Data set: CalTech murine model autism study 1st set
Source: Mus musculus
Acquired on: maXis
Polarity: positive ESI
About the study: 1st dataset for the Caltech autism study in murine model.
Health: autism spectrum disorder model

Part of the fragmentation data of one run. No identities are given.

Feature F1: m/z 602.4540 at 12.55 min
m/z, intensity [%]
123.1174, 4
204.0996, 7
322.1440, 12
323.1505, 11
323.2657, 7
362.1816, 5
404.2180, 5
432.2546, 5
435.2716, 4
474.3006, 5
544.3845, 7
558.4304, 5
599.4427, 5
602.4544, 100

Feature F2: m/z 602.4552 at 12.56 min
m/z, intensity [%]
175.1098, 4
204.0996, 12
305.1363, 4
322.1437, 4
323.1523, 6
323.2574, 4
348.1582, 18
376.1912, 8
474.3065, 8
516.3518, 6
530.3746, 5
587.4449, 4
599.4672, 4
602.4561, 100

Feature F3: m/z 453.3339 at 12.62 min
m/z, intensity [%]
124.1224, 3
133.9800, 2
155.0097, 3
187.0333, 12
188.0456, 6
221.0855, 2
243.0506, 3
295.2225, 2
301.1230, 2
393.3435, 2
405.3672, 3
437.3451, 3
451.2343, 4
453.3335, 100

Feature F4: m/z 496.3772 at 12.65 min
m/z, intensity [%]
187.0985, 3
188.1062, 36
189.1100, 4
189.1249, 4
190.0890, 5
216.1382, 70
217.1417, 12
218.1191, 12
219.1249, 5
234.1470, 56
235.1506, 10
453.3324, 7
493.3095, 4
496.3779, 100

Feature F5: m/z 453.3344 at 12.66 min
m/z, intensity [%]
98.9854, 9
163.1006, 10
187.0335, 33
215.0893, 14
240.1353, 10
268.2159, 12
268.2695, 10
397.3533, 10
413.2820, 10
430.2658, 10
435.2982, 10
451.1914, 11
451.2563, 11
453.3359, 100

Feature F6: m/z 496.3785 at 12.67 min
m/z, intensity [%]
160.1115, 3
188.1059, 35
189.1243, 5
190.0849, 4
216.1379, 75
217.1365, 8
218.1190, 8
219.1243, 4
234.1479, 53
235.1539, 7
453.3338, 3
493.3164, 4
496.3778, 100

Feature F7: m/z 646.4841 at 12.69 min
m/z, intensity [%]
202.1241, 20
349.1674, 56
351.1811, 24
362.1788, 18
404.2174, 23
509.4612, 22
613.4499, 46
614.4407, 20
628.4747, 100
629.4644, 25
630.4778, 20
643.4939, 29
644.4930, 27
646.4898, 85

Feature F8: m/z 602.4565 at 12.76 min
m/z, intensity [%]
204.1015, 9
322.1432, 5
323.1520, 11
348.1604, 8
349.1612, 3
362.1724, 4
376.1876, 3
446.2696, 3
474.2970, 6
502.3270, 3
516.3479, 6
544.3793, 4
599.4504, 3
602.4548, 100

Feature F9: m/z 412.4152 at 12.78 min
m/z, intensity [%]
81.0705, 18
118.0641, 12
135.1156, 15
136.0873, 15
187.1106, 14
205.1193, 15
211.1263, 14
285.0790, 14
393.3475, 16
394.4004, 21
394.4293, 16
396.3936, 13
407.9512, 19
412.4132, 100

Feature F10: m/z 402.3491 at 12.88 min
m/z, intensity [%]
108.0557, 6
127.0471, 10
136.0513, 27
137.0602, 29
138.0647, 32
149.1001, 7
150.0686, 6
163.0756, 14
177.0895, 38
178.0968, 8
191.1046, 15
296.3055, 7
400.3337, 8
402.3513, 100

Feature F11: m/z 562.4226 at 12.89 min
m/z, intensity [%]
119.0853, 13
262.2491, 45
280.2637, 13
295.1129, 20
308.1311, 18
327.3452, 13
364.1920, 13
542.4875, 32
543.4993, 15
548.4141, 37
549.3961, 13
559.3867, 30
560.4095, 16
562.4245, 100

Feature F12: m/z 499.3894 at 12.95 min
m/z, intensity [%]
150.0602, 3
151.0718, 6
165.0939, 6
167.0695, 30
179.0694, 4
181.0855, 5
187.0377, 5
189.0902, 5
203.1074, 5
207.1013, 5
221.1103, 6
431.3508, 100
432.3561, 27
455.3406, 7
